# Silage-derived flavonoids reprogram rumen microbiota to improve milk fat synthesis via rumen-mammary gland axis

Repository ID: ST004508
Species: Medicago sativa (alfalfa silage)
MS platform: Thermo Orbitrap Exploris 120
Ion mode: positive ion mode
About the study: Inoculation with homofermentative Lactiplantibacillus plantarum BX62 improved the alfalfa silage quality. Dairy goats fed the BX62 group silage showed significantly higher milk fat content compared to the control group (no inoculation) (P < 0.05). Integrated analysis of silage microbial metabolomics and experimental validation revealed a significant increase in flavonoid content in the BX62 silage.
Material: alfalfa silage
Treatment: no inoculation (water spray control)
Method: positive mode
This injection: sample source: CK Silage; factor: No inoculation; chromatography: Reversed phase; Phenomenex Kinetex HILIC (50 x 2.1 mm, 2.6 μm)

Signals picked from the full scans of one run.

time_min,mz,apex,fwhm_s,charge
0.03,81.5205,6.6e6,3,-
0.03,70.0126,8.3e6,3,-
0.04,80.0495,3.7e6,16,-
0.05,98.9753,4.4e6,5,-
0.05,102.0913,7.5e6,3,-
0.08,102.0913,6.7e6,5,-
0.15,98.9753,4.5e6,4,-
0.16,102.0913,6.5e6,4,-
0.22,102.0913,6.5e6,6,-
0.29,73.5315,5.8e6,2,-
0.29,125.0247,5.7e6,2,-
0.30,121.0164,8.8e6,1,-
0.30,247.0042,1.4e6,1,-
0.31,173.0295,4.6e6,4,-
0.31,145.0346,3.1e6,3,-
0.31,307.0122,2.7e6,2,1
0.31,179.0223,2.1e6,3,-
0.31,221.0694,1.8e6,3,-
0.31,156.0505,1.7e6,3,-
0.31,317.0169,1.6e6,2,-
0.31,227.0399,1.6e6,3,-
0.31,274.9697,1.6e6,2,-
0.32,179.0400,6.6e6,3,1
0.32,219.1077,6.4e6,2,-
0.32,159.0502,5.4e6,3,-
0.32,245.0505,4.0e6,3,1
0.32,179.0763,3.4e6,3,-
0.32,175.0450,3.1e6,3,-
0.32,319.1966,2.6e6,3,-
0.32,321.0337,2.4e6,2,-
0.32,202.0923,2.1e6,2,-
0.32,137.0295,2.1e6,3,-
0.32,244.1030,2.0e6,3,-
0.32,263.1339,2.0e6,3,-
0.32,215.0401,1.3e6,3,-
0.32,273.0307,1.3e6,3,-
0.32,469.0207,1.0e7,2,1
0.32,343.1089,9.9e6,2,1
0.32,343.0212,9.4e6,2,-
0.32,468.0237,9.4e6,2,-
0.32,162.0298,8.3e6,3,1
0.32,166.0513,7.7e6,3,1
0.32,202.0561,6.5e6,3,1
0.32,425.0119,5.5e6,2,-
0.32,283.0000,5.1e6,2,-
0.32,344.0223,4.6e6,2,-
0.32,345.0181,4.5e6,2,1
0.32,361.1193,4.3e6,2,1
0.32,426.0127,4.3e6,2,-
0.32,182.0662,4.3e6,3,-
0.32,200.0231,4.2e6,3,-
0.32,141.0396,3.6e6,3,-
0.32,177.0432,3.6e6,3,-
0.32,217.0746,3.5e6,3,-
0.32,525.0128,2.9e6,1,-
0.32,484.9983,2.8e6,2,1
0.32,177.0069,2.7e6,3,-
0.32,527.0117,2.5e6,1,-
0.32,567.0242,2.3e6,1,-
0.32,160.0454,2.3e6,2,-
0.32,158.0124,1.9e6,3,-
0.32,301.0611,1.9e6,2,-
0.32,90.0281,1.8e6,3,-
0.32,265.0252,1.7e6,2,-
0.32,385.0682,1.7e6,1,-
0.32,569.0228,1.7e6,2,1
0.32,219.0905,1.7e6,2,-
0.32,175.0814,1.6e6,3,-
0.32,403.1665,1.6e6,2,-
0.32,198.0612,1.4e6,3,-
0.32,157.0345,1.4e6,3,-
0.32,112.0681,1.3e6,4,-
0.32,307.0625,1.3e6,2,-
0.32,549.0128,1.3e6,1,-
0.32,305.0383,1.3e6,2,-
0.32,307.0728,1.3e6,2,-
0.33,256.9646,9.7e6,2,-
0.33,79.0178,8.2e6,3,-
0.33,340.9877,7.9e6,2,1
0.33,382.9988,7.8e6,2,1
0.33,282.0136,6.5e6,2,1
0.33,116.9859,6.1e6,3,-
0.33,483.0000,5.5e6,2,-
0.33,102.5526,5.0e6,3,-
0.33,219.0539,4.3e6,3,-
0.33,427.0102,4.1e6,2,1
0.33,398.9763,3.5e6,2,-
0.33,484.0015,3.3e6,2,-
0.33,89.5448,3.1e6,3,-
0.33,277.0082,2.9e6,2,-
0.33,70.5143,2.7e6,3,-
0.33,367.0212,2.6e6,2,-
0.33,247.0150,2.3e6,2,-
0.33,200.0594,2.3e6,3,-
0.33,568.0257,2.1e6,1,-
0.33,71.5308,1.9e6,3,-
0.33,274.9761,1.9e6,1,-
0.33,526.0145,1.8e6,1,-
0.33,301.0084,1.8e6,2,-
0.33,385.0316,1.7e6,2,-
0.33,407.0010,1.7e6,1,-
0.33,75.0291,1.6e6,3,-
0.33,283.0512,1.4e6,2,-
0.33,401.0104,1.2e6,1,-
0.34,97.9912,1.0e7,3,-
0.34,83.0386,8.7e6,2,-
0.34,90.5257,8.4e6,3,-
0.34,72.0279,6.8e6,2,-
0.34,322.9866,5.7e6,2,1
0.34,75.0322,4.9e6,3,-
0.34,71.5295,4.9e6,3,-
0.34,91.0446,3.3e6,2,-
0.34,92.0254,3.1e6,3,-
0.34,329.1047,3.0e6,2,1
0.34,103.5604,2.8e6,3,-
0.34,338.9643,2.4e6,1,-
0.34,315.0888,2.3e6,1,1
0.34,91.0141,1.9e6,3,-
0.34,94.5452,1.4e6,3,-
0.34,245.0808,1.4e6,1,-
0.34,422.9887,1.3e6,2,-
0.34,78.5289,1.3e6,3,-
0.34,130.0863,1.0e7,2,-
0.34,134.0448,1.0e7,1,-
0.34,229.1033,5.8e6,2,-
0.34,148.0604,4.1e6,1,-
0.34,115.0866,3.2e6,2,-
0.34,215.0877,3.2e6,3,-
0.34,95.0437,2.2e6,3,-
0.34,91.0359,2.2e6,4,-
0.34,218.0331,2.1e6,2,-
0.34,118.0349,1.3e6,3,-
0.34,113.5316,1.3e6,3,-
0.35,263.0614,6.4e6,2,-
0.35,104.1065,3.9e6,2,-
0.35,249.0286,2.6e6,2,-
0.35,253.9914,2.5e6,2,-
0.35,230.0511,2.2e6,2,-
0.35,122.5370,2.2e6,3,-
0.35,249.0457,2.1e6,2,-
0.35,98.5320,2.0e6,1,-
0.35,219.0349,1.8e6,2,-
0.35,215.0515,9.8e6,2,-
0.35,278.9522,9.8e6,2,1
0.35,172.0455,5.2e6,5,-
0.35,271.0069,3.7e6,2,-
0.35,158.0299,3.0e6,2,-
0.35,291.9475,1.6e6,1,-
0.35,217.0491,1.4e6,2,-
0.35,253.0074,1.3e6,2,-
0.36,114.8931,7.7e6,2,-
0.36,185.0688,5.5e6,3,-
0.36,209.9568,5.2e6,2,-
0.36,171.0531,4.9e6,3,-
0.36,376.9297,2.5e6,2,-
0.36,308.9633,2.2e6,2,-
0.36,138.9384,2.0e6,2,-
0.37,171.0168,9.2e6,3,-
0.37,90.0549,7.3e6,2,-
0.37,223.0247,7.0e6,2,-
0.37,151.9511,5.1e6,2,-
0.37,247.9127,4.3e6,2,-
0.37,234.9174,2.8e6,2,-
0.37,324.9498,2.1e6,2,-
0.37,223.9724,2.0e6,2,-
0.37,406.9403,1.9e6,2,-
0.37,300.9049,1.7e6,2,-
0.37,353.9761,1.7e6,2,-
0.37,306.9499,1.7e6,2,-
0.37,261.9285,1.7e6,2,-
0.37,242.9672,1.7e6,2,-
0.37,282.9056,1.6e6,2,-
0.37,212.9565,1.3e6,2,-
0.37,82.5370,1.0e7,2,-
0.37,179.9825,8.1e6,2,-
0.37,168.9488,3.4e6,2,-
0.37,396.9820,3.3e6,2,-
0.37,336.9607,3.0e6,2,-
0.37,335.9766,2.5e6,2,-
0.37,354.9604,2.4e6,2,-
0.37,273.1214,2.3e6,2,-
0.37,378.9826,2.1e6,2,-
0.37,365.9871,1.8e6,2,-
0.37,167.9649,1.8e6,2,-
0.37,222.9884,1.7e6,2,-
0.37,197.9755,1.6e6,2,-
0.38,198.0528,8.9e6,2,-
0.38,249.0372,7.8e6,3,-
0.38,191.0318,6.6e6,2,-
0.38,195.0863,6.2e6,4,-
0.38,222.0199,5.5e6,2,-
0.38,241.9651,4.1e6,2,-
0.38,204.0093,3.9e6,3,-
0.38,217.0681,3.7e6,4,-
0.38,231.9886,2.8e6,2,-
0.38,399.0093,2.7e6,2,-
0.38,161.0210,2.7e6,3,-
0.38,279.0479,2.5e6,4,-
0.38,193.9807,2.5e6,2,-
0.39,212.0685,6.6e6,2,-
0.39,303.1108,4.5e6,3,-
0.39,395.0951,3.5e6,3,-
0.39,226.5843,2.4e6,3,-
0.39,366.1247,2.2e6,2,-
0.39,349.1095,2.1e6,3,-
0.39,138.5501,2.1e6,4,-
0.39,159.0631,1.6e6,3,-
0.39,183.0555,9.6e6,2,-
0.39,471.1563,6.7e6,2,1
0.39,269.1349,4.5e6,2,-
0.39,392.1404,4.3e6,2,-
0.39,216.0717,4.1e6,2,-
0.39,341.1559,4.0e6,1,-
0.39,251.0192,3.6e6,2,-
0.39,241.1031,3.3e6,1,-
0.39,193.9978,2.7e6,2,-
0.39,274.1054,2.2e6,2,-
0.39,99.0421,2.2e6,1,-
0.39,313.1527,2.0e6,2,-
0.39,380.1400,1.6e6,2,-
0.39,320.1194,1.5e6,2,-
0.39,204.0712,1.5e6,1,-
0.39,150.5590,1.4e6,3,-
0.40,343.1716,6.9e6,1,-
0.40,394.1559,6.6e6,2,-
0.40,244.1033,5.7e6,2,-
0.40,214.0389,5.6e6,3,-
0.40,218.0873,5.5e6,2,-
0.40,420.1718,5.4e6,2,-
0.40,256.1028,5.2e6,2,-
0.40,295.0873,5.0e6,2,-
0.40,186.0610,4.6e6,3,-
0.40,387.1445,4.5e6,2,-
0.40,315.1404,4.1e6,2,-
0.40,240.1082,4.1e6,2,-
0.40,399.1970,3.6e6,1,-
0.40,372.1984,3.5e6,1,-
0.40,365.0848,3.2e6,3,-
0.40,255.1192,3.1e6,1,-
0.40,409.1222,2.7e6,1,-
0.40,422.1516,2.5e6,2,-
0.40,351.0697,2.5e6,3,-
0.40,436.1493,2.4e6,1,-
0.40,345.1508,2.3e6,1,-
0.40,290.1089,2.2e6,2,-
0.40,311.0658,2.1e6,2,-
0.40,465.1757,2.1e6,1,-
0.40,257.0812,1.7e6,2,-
0.40,332.2542,1.7e6,4,-
0.40,321.0590,1.6e6,6,-
0.40,202.0387,1.4e6,3,-
0.40,293.0546,9.4e6,2,-
0.40,216.0542,8.7e6,2,-
0.40,203.1126,5.7e6,3,-
0.40,205.0559,5.7e6,2,-
0.40,145.0991,5.5e6,3,-
0.40,168.0422,4.7e6,3,-
0.40,191.0228,4.3e6,2,-
0.40,307.0883,4.1e6,2,-
0.40,108.0388,3.8e6,2,-
0.40,232.1030,3.7e6,2,-
0.40,78.5289,3.7e6,2,-
0.40,230.0873,3.5e6,2,-
0.40,271.0966,3.5e6,1,-
0.40,289.1875,3.4e6,3,-
0.40,219.0716,3.3e6,2,-
0.40,175.0371,3.3e6,3,-
0.40,189.0608,3.2e6,2,-
0.40,115.0240,3.1e6,1,-
0.40,285.1122,3.0e6,2,-
0.40,107.0309,2.9e6,2,-
0.40,133.0345,2.9e6,1,-
0.40,367.1088,2.9e6,2,-
0.40,274.1139,2.8e6,1,-
0.40,440.1454,2.7e6,2,-
0.40,400.0683,2.7e6,1,-
0.40,273.1122,2.6e6,2,-
0.40,228.0720,2.6e6,2,-
0.40,98.0255,2.5e6,1,-
0.40,167.0520,2.2e6,2,-
0.40,337.0986,2.2e6,3,-
0.40,180.0994,2.2e6,1,-
0.40,205.0742,2.1e6,2,-
0.40,388.1758,2.0e6,1,-
0.40,386.2140,2.0e6,2,-
0.40,263.0438,2.0e6,2,-
0.40,438.1294,2.0e6,4,-
0.40,424.1673,2.0e6,1,-
0.40,262.0601,1.9e6,2,-
0.40,186.0795,1.9e6,2,-
0.40,139.0583,1.9e6,5,-
0.40,256.0857,1.9e6,1,-
0.40,235.0665,1.8e6,2,-
0.40,336.0963,1.7e6,2,-
0.40,337.1344,1.7e6,3,-
0.40,487.1339,1.6e6,2,-
0.40,360.2241,1.6e6,2,-
0.40,131.1179,1.5e6,2,-
0.40,248.0805,1.4e6,2,-
0.40,236.1493,1.4e6,6,-
0.40,501.1669,1.3e6,2,-
0.40,234.5732,1.2e6,2,-
0.41,140.0019,9.7e6,3,-
0.41,98.9753,7.9e6,2,-
0.41,246.0650,7.7e6,2,-
0.41,112.0505,7.3e6,3,-
0.41,159.0502,6.2e6,2,-
0.41,244.0494,5.6e6,2,-
0.41,233.0505,5.1e6,2,-
0.41,175.0274,5.0e6,2,-
0.41,159.0328,4.3e6,2,-
0.41,126.0664,4.0e6,4,-
0.41,86.5176,3.9e6,2,-
0.41,232.0491,3.8e6,2,-
0.41,323.0648,3.7e6,2,-
0.41,94.5150,3.6e6,2,-
0.41,353.1835,3.4e6,2,-
0.41,263.0528,3.2e6,2,-
0.41,146.0924,3.2e6,3,-
0.41,99.0334,3.1e6,2,-
0.41,221.0333,3.1e6,2,-
0.41,264.0753,3.1e6,2,-
0.41,174.1124,2.9e6,6,-
0.41,273.1923,2.9e6,5,-
0.41,383.0865,2.7e6,2,-
0.41,191.0398,2.6e6,2,-
0.41,235.0480,2.6e6,6,-
0.41,188.0230,2.5e6,3,-
0.41,215.0399,2.3e6,2,-
0.41,145.1333,2.2e6,2,-
0.41,205.0384,2.2e6,2,-
0.41,119.0395,2.2e6,2,-
0.41,402.1911,2.1e6,2,-
0.41,323.1944,1.8e6,2,-
0.41,146.5386,1.8e6,3,-
0.42,187.1077,8.7e6,3,-
0.42,219.1087,7.4e6,3,-
0.42,303.2279,6.1e6,3,-
0.42,219.0178,5.4e6,2,-
0.42,158.9964,4.3e6,2,-
0.42,219.1341,4.3e6,4,-
0.42,170.0124,4.2e6,2,-
0.42,217.1286,3.7e6,4,-
0.42,203.1027,3.7e6,3,-
0.42,279.0389,3.0e6,2,-
0.42,331.1718,2.4e6,2,-
0.42,377.1600,2.4e6,1,-
0.42,263.0616,2.4e6,3,-
0.42,246.1450,2.4e6,6,-
0.42,77.0204,2.1e6,2,-
0.42,203.0399,2.0e6,2,-
0.42,231.0180,1.9e6,2,-
0.42,136.0759,1.9e6,3,-
0.42,375.1442,1.8e6,2,-
0.42,183.1127,1.8e6,7,-
0.42,408.1715,1.7e6,2,-
0.42,395.1696,1.7e6,3,-
0.42,241.0585,1.5e6,5,-
0.42,379.1730,1.3e6,8,-
0.42,213.1234,7.5e6,6,-
0.42,255.0743,6.7e6,4,-
0.42,418.2227,6.2e6,2,-
0.42,203.1502,6.1e6,17,-
0.42,170.0578,3.8e6,2,-
0.42,278.0911,3.7e6,2,-
0.42,402.2456,3.6e6,2,-
0.42,416.2072,3.4e6,2,-
0.42,166.0534,3.4e6,6,-
0.42,275.0530,3.0e6,4,-
0.42,127.0284,3.0e6,3,-
0.42,249.0284,2.9e6,3,-
0.42,454.1607,2.7e6,1,-
0.42,255.1452,2.7e6,20,-
0.42,208.0138,2.6e6,1,-
0.42,85.5098,2.6e6,1,-
0.42,400.2300,2.6e6,3,-
0.42,106.0231,2.5e6,2,-
0.42,304.1244,2.1e6,2,-
0.42,350.1122,1.8e6,3,-
0.42,219.0536,1.7e6,2,-
0.42,390.1918,1.7e6,2,-
0.42,235.1190,1.5e6,13,-
0.42,420.2019,1.5e6,2,-
0.42,162.0762,1.4e6,4,-
0.42,154.0865,1.4e6,5,-
0.42,258.1449,1.3e6,5,-
0.43,230.0700,1.0e7,2,-
0.43,302.2158,5.2e6,4,-
0.43,133.0317,4.7e6,3,-
0.43,345.1873,4.6e6,3,-
0.43,253.1297,4.2e6,23,-
0.43,391.1751,4.2e6,2,-
0.43,260.1970,4.1e6,5,-
0.43,233.1497,4.1e6,5,-
0.43,320.1017,3.8e6,3,-
0.43,361.1651,2.9e6,2,-
0.43,115.0865,2.8e6,9,-
0.43,495.2235,2.8e6,2,-
0.43,375.1983,2.1e6,2,-
0.43,307.1165,1.9e6,5,-
